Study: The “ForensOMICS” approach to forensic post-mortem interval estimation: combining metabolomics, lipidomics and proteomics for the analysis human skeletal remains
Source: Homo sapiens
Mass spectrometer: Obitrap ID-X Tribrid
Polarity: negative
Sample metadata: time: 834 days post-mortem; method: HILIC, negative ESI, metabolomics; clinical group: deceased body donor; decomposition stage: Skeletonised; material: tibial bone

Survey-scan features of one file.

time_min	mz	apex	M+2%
1.85	387.259	1.0e5	-
1.85	463.115	5.3e4	-
1.85	639.395	5.0e4	-
1.85	740.843	4.8e4	-
1.85	510.879	4.6e4	-
1.85	455.284	4.2e4	-
1.85	390.889	4.0e4	-
1.85	650.865	3.9e4	-
1.85	542.318	3.8e4	-
1.85	808.830	3.5e4	-
1.86	643.440	9.2e4	-
1.86	425.274	5.6e4	-
1.86	407.201	5.1e4	-
1.86	598.135	3.9e4	-
1.87	670.411	1.4e5	-
1.87	508.261	4.5e4	-
1.87	363.214	2.9e4	-
1.88	397.224	1.3e5	-
1.88	440.995	1.2e5	-
1.88	624.405	4.3e4	-
1.88	637.357	3.7e4	-
1.88	749.079	3.4e4	-
1.88	413.275	3.1e4	-
1.89	733.106	8.0e4	-
1.89	441.250	7.8e4	-
1.89	653.410	6.8e4	-
1.89	423.007	5.3e4	-
1.89	681.092	4.3e4	-
1.89	660.338	4.1e4	-
1.89	529.267	3.6e4	-
1.89	567.280	3.4e4	-
1.89	451.128	3.2e4	-
1.89	530.865	2.9e4	-
1.90	485.276	7.1e4	-
1.90	477.131	5.2e4	-
1.90	545.118	5.1e4	-
1.90	375.051	5.0e4	-
1.90	361.164	3.7e4	-
1.90	684.423	3.3e4	-
1.90	980.975	3.0e4	-
1.91	771.542	8.4e4	-
1.91	673.354	6.6e4	-
1.91	409.144	5.6e4	-
1.91	359.185	4.6e4	-
1.91	481.362	4.3e4	-
1.91	523.127	4.0e4	-
1.91	415.290	3.7e4	-
1.91	431.278	3.7e4	-
1.91	869.079	3.6e4	-
1.91	383.141	3.6e4	-
1.91	624.475	3.2e4	-
1.91	591.113	3.1e4	-
1.91	772.483	3.0e4	-
1.91	404.289	2.9e4	-
1.92	597.131	1.6e5	-
1.92	530.274	1.1e5	-
1.92	665.118	9.7e4	-
1.92	624.318	8.1e4	-
1.92	651.373	7.5e4	-
1.92	698.442	7.3e4	-
1.92	445.131	5.9e4	-
1.92	713.468	5.6e4	-
1.92	613.105	5.6e4	-
1.92	406.268	3.6e4	-
1.92	652.437	3.4e4	-
1.92	618.351	3.1e4	-
1.92	367.214	3.1e4	-
1.92	427.283	3.1e4	-
1.93	576.280	1.6e5	-
1.93	487.290	1.2e5	-
1.93	621.130	9.5e4	57
1.93	510.233	8.1e4	-
1.93	511.078	7.2e4	-
1.93	445.258	6.9e4	-
1.93	515.234	6.7e4	-
1.93	559.344	6.3e4	-
1.93	433.010	5.8e4	44
1.93	667.425	5.8e4	-
1.93	729.495	5.7e4	-
1.93	801.092	5.6e4	-
1.93	423.179	5.5e4	-
1.93	541.315	5.4e4	-
1.93	410.160	4.3e4	-
1.93	431.218	3.7e4	-
1.93	455.140	3.5e4	-
1.93	737.557	3.4e4	-
1.94	533.296	1.6e5	-
1.94	688.414	7.3e4	-
1.94	619.132	7.1e4	-
1.94	623.472	6.0e4	-
1.94	772.374	3.9e4	-
1.94	435.080	3.7e4	-
1.94	355.174	3.3e4	-
1.94	627.500	2.9e4	-
1.94	513.119	2.8e4	-
1.95	365.229	8.0e4	-
1.95	517.232	3.7e4	-
1.95	727.483	3.7e4	-
1.96	475.172	1.1e5	-
1.96	553.329	7.2e4	-
1.96	543.159	5.8e4	-
1.96	590.295	4.8e4	-
1.96	433.216	4.1e4	-
1.97	681.441	8.6e4	-
1.97	554.331	4.8e4	-
1.97	375.022	4.6e4	-
1.97	389.075	4.2e4	-
1.97	638.334	4.0e4	-
1.97	743.510	3.7e4	-
1.97	412.120	3.6e4	-
1.98	639.194	7.8e4	-
1.98	707.181	4.6e4	-
1.98	730.327	3.8e4	-
1.98	424.175	3.4e4	-
1.98	679.404	3.1e4	-
1.99	496.305	1.3e5	-
1.99	387.284	1.2e5	-
1.99	507.028	6.7e4	-
1.99	421.028	5.8e4	-
1.99	633.177	5.2e4	-
1.99	373.201	5.2e4	-
1.99	893.453	4.7e4	-
1.99	741.498	3.8e4	-
1.99	498.321	3.6e4	-
1.99	715.417	3.2e4	-
1.99	625.258	3.0e4	-
1.99	701.387	3.0e4	-
1.99	697.473	2.9e4	-
2.00	368.185	1.6e5	-
2.00	365.216	1.4e5	-
2.00	625.448	1.3e5	-
2.00	729.433	7.6e4	-
2.00	538.274	7.0e4	-
2.00	647.430	6.4e4	-
2.00	785.557	5.4e4	-
2.00	463.288	5.1e4	-
2.00	696.460	4.1e4	-
2.00	1147.712	3.9e4	-
2.00	1051.675	3.9e4	-
2.00	355.283	3.8e4	-
2.00	569.476	3.7e4	-
2.00	607.486	3.7e4	-
2.00	797.421	3.3e4	-
2.00	455.336	3.0e4	-
2.01	747.620	1.2e5	-
2.01	591.462	1.1e5	-
2.01	497.026	7.6e4	30
2.01	585.340	6.9e4	-
2.01	456.342	5.8e4	-
2.01	524.248	5.3e4	-
2.01	653.328	4.2e4	-
2.01	602.086	4.2e4	-
2.01	437.164	3.1e4	-
2.01	575.067	3.0e4	-
2.01	429.322	2.9e4	-
2.01	566.193	2.9e4	-
2.02	521.080	1.4e5	27
2.02	791.529	7.1e4	-
2.02	714.460	5.5e4	-
2.02	687.476	4.0e4	-
2.02	674.580	3.9e4	-
2.02	362.235	3.6e4	-
2.03	537.269	1.6e5	-
2.03	491.264	1.4e5	-
2.03	585.096	1.2e5	48
2.03	595.492	1.1e5	-
2.03	657.528	1.0e5	-
2.03	509.098	7.7e4	-
2.03	983.691	6.8e4	-
2.03	695.456	6.7e4	-
2.03	445.082	5.3e4	-
2.03	384.222	5.1e4	-
2.03	509.331	4.6e4	-
2.03	442.192	4.0e4	-
2.03	743.458	3.7e4	-
2.03	699.074	3.1e4	-
2.03	593.440	3.0e4	-
2.04	451.206	8.8e4	-
2.04	430.218	7.0e4	-
2.04	627.461	6.4e4	-
2.04	463.093	5.4e4	-
2.04	465.054	4.1e4	-
2.04	519.212	3.9e4	-
2.04	366.219	3.5e4	-
2.05	469.351	7.4e4	-
2.05	365.144	6.1e4	-
2.05	869.268	5.3e4	-
2.05	1073.708	4.9e4	-
2.06	469.281	1.5e5	-
2.06	894.515	9.8e4	-
2.06	651.503	8.6e4	-
2.06	641.474	7.1e4	-
2.06	805.552	6.8e4	-
2.06	826.470	6.7e4	-
2.06	806.555	5.9e4	-
2.06	385.309	5.5e4	-
2.06	510.305	5.0e4	-
2.06	619.403	4.4e4	-
2.06	749.448	4.3e4	-
2.06	409.121	3.9e4	-
2.06	755.514	3.7e4	-
2.06	658.331	3.4e4	-
2.06	603.007	3.1e4	-
2.07	709.472	1.0e5	-
2.07	673.578	7.6e4	-
2.07	407.124	6.5e4	-
2.07	653.479	5.7e4	-
2.07	397.188	5.5e4	-
2.07	870.610	5.4e4	-
2.07	581.047	5.1e4	-
2.07	419.242	4.8e4	-
2.07	681.510	4.6e4	-
2.07	960.728	4.3e4	-
2.07	667.496	4.2e4	-
2.07	388.250	3.6e4	-
2.07	491.227	3.3e4	-
2.07	643.531	3.3e4	-
2.07	442.147	3.0e4	-
2.08	757.545	1.1e5	-
2.08	513.309	1.1e5	-
2.08	481.222	8.7e4	-
2.08	467.278	7.6e4	-
2.08	419.206	7.3e4	-
2.08	608.289	7.1e4	-
2.08	596.998	6.6e4	-
2.08	798.570	5.6e4	-
2.08	1001.710	5.0e4	-
2.08	579.008	4.6e4	-
2.08	675.492	4.4e4	-
2.08	658.530	4.2e4	-
2.08	524.997	3.9e4	-
2.08	659.561	3.8e4	-
2.08	368.277	3.6e4	-
2.08	699.443	3.6e4	-
2.08	455.315	3.0e4	-
2.09	937.735	1.2e5	-
2.09	705.466	1.2e5	-
2.09	625.519	1.1e5	-
2.09	445.294	1.1e5	-
2.09	466.298	1.0e5	-
2.09	417.299	9.8e4	-
2.09	675.557	8.1e4	-
2.09	445.147	6.5e4	-
2.09	603.500	6.0e4	-
2.09	493.257	5.8e4	-
2.09	551.284	5.1e4	-
2.09	384.273	5.1e4	-
2.09	379.241	4.8e4	-
2.09	630.518	4.6e4	-
2.09	606.321	4.5e4	-
2.09	387.216	4.4e4	-
2.09	377.234	4.4e4	-
2.09	828.520	4.4e4	-
2.09	541.267	3.6e4	-
2.09	676.517	3.3e4	-
2.09	557.331	3.2e4	-
2.09	429.284	3.2e4	-
2.09	413.237	3.0e4	-
2.09	459.309	3.0e4	-
2.09	401.267	2.9e4	-
2.10	751.462	1.1e5	-
2.10	642.003	9.5e4	-
2.10	1005.721	9.2e4	-
2.10	1063.700	8.8e4	-
2.10	959.724	7.9e4	-
2.10	419.217	7.8e4	-
2.10	706.478	7.1e4	-
2.10	603.695	6.3e4	-
2.10	795.534	5.8e4	-
2.10	609.470	5.6e4	-
2.10	595.395	5.5e4	-
2.10	1027.712	5.2e4	-
2.10	411.269	4.6e4	-
2.10	443.147	4.0e4	-
2.10	376.250	3.7e4	-
2.10	701.446	3.5e4	-
2.10	534.282	3.2e4	-
2.10	383.315	2.9e4	-
2.11	425.203	1.4e5	-
2.11	638.483	1.0e5	-
2.11	452.222	9.4e4	-
2.11	1085.681	7.8e4	-
2.11	794.536	6.1e4	-
2.11	397.167	6.0e4	-
2.11	703.443	5.8e4	-
2.11	423.265	5.7e4	-
2.11	1066.991	5.1e4	-
2.11	871.612	4.9e4	-
2.11	585.508	4.6e4	-
2.11	769.530	4.6e4	-
2.11	374.268	4.5e4	-
2.11	833.552	4.0e4	-
2.11	733.413	3.0e4	-
2.11	553.124	2.9e4	-
2.12	369.251	1.7e5	-
2.12	763.435	1.7e5	24
2.12	364.223	1.5e5	-
2.12	540.330	1.2e5	-
2.12	1079.726	1.1e5	-
2.12	684.478	1.0e5	-
2.12	629.515	1.0e5	-
2.12	659.526	9.9e4	-
2.12	912.656	8.1e4	-
2.12	397.234	7.8e4	-
2.12	509.176	7.5e4	-
2.12	541.334	7.4e4	-
2.12	493.307	7.4e4	-
2.12	487.194	7.2e4	-
2.12	557.262	6.4e4	-
2.12	391.130	6.3e4	-
2.12	819.449	6.2e4	-
2.12	613.521	6.1e4	-
2.12	784.507	5.7e4	-
2.12	421.241	5.3e4	-
2.12	479.280	5.1e4	-
2.12	626.524	4.9e4	-
2.12	799.572	4.7e4	-
2.12	449.326	4.4e4	-
2.12	971.789	4.4e4	-
2.12	815.437	4.2e4	-
2.12	375.255	4.2e4	-
2.12	723.530	3.5e4	-
2.12	444.148	3.5e4	-
2.12	656.531	3.4e4	-
2.12	366.299	3.2e4	-
2.12	1079.667	3.2e4	-
2.12	560.235	2.9e4	-
2.13	441.188	9.1e4	-
2.13	713.471	7.9e4	-
2.13	535.316	7.0e4	-
2.13	557.350	5.4e4	-
2.13	811.523	4.9e4	-
2.13	465.263	4.8e4	-
2.13	433.294	4.5e4	-
2.13	401.186	4.3e4	-
2.13	527.287	4.0e4	-
2.13	771.561	3.8e4	-
2.13	431.190	3.6e4	-
2.13	367.280	3.3e4	-
2.13	439.148	2.9e4	-
2.14	497.202	1.2e5	-
2.14	538.315	1.1e5	-
2.14	395.262	1.0e5	-
2.14	481.351	6.1e4	-
2.14	406.257	5.1e4	-
2.14	683.420	4.8e4	-
2.14	748.621	4.5e4	-
2.14	674.581	4.4e4	-
2.14	613.109	4.2e4	-
2.14	595.099	3.5e4	-
2.14	796.548	3.2e4	-
2.14	517.301	1.3e5	-
2.14	578.407	8.9e4	-
2.14	411.252	8.9e4	-
2.14	747.451	8.0e4	-
2.14	478.294	6.9e4	-
2.14	705.573	6.8e4	-
2.14	493.190	5.5e4	-
2.14	519.193	5.3e4	-
2.14	520.210	4.2e4	-
2.14	623.435	4.1e4	-
2.14	1074.712	4.1e4	-
2.14	387.095	3.9e4	-
2.14	534.320	3.9e4	-
2.14	495.046	3.9e4	-
2.14	774.468	3.8e4	-
2.14	547.279	3.3e4	-
2.14	821.559	3.3e4	-
2.14	509.288	3.3e4	-
2.14	352.284	3.3e4	-
2.14	876.505	3.0e4	-
2.14	433.330	3.0e4	-
2.14	843.577	2.9e4	-
2.14	757.421	2.9e4	-
2.15	556.347	1.4e5	-
2.15	825.466	1.2e5	-
2.15	616.985	8.1e4	-
2.15	526.355	6.2e4	-
2.15	427.199	6.1e4	-
2.15	545.282	5.7e4	-
2.15	662.990	4.5e4	-
2.15	655.066	3.9e4	-
2.15	433.100	3.4e4	-
2.15	611.400	3.2e4	-
2.15	714.470	3.2e4	-
2.16	471.295	1.2e5	-
2.16	633.176	6.1e4	-
2.16	893.453	5.8e4	-
2.16	831.423	4.9e4	-
2.16	887.436	3.3e4	-
2.16	790.595	3.3e4	-
2.16	673.309	3.3e4	-
2.17	571.206	1.5e5	-
2.17	659.115	1.4e5	-
2.17	665.006	1.2e5	-
2.17	565.189	8.5e4	-
2.17	415.316	7.3e4	-
2.17	561.177	4.1e4	-
2.17	795.545	3.7e4	-
2.17	531.370	3.5e4	-
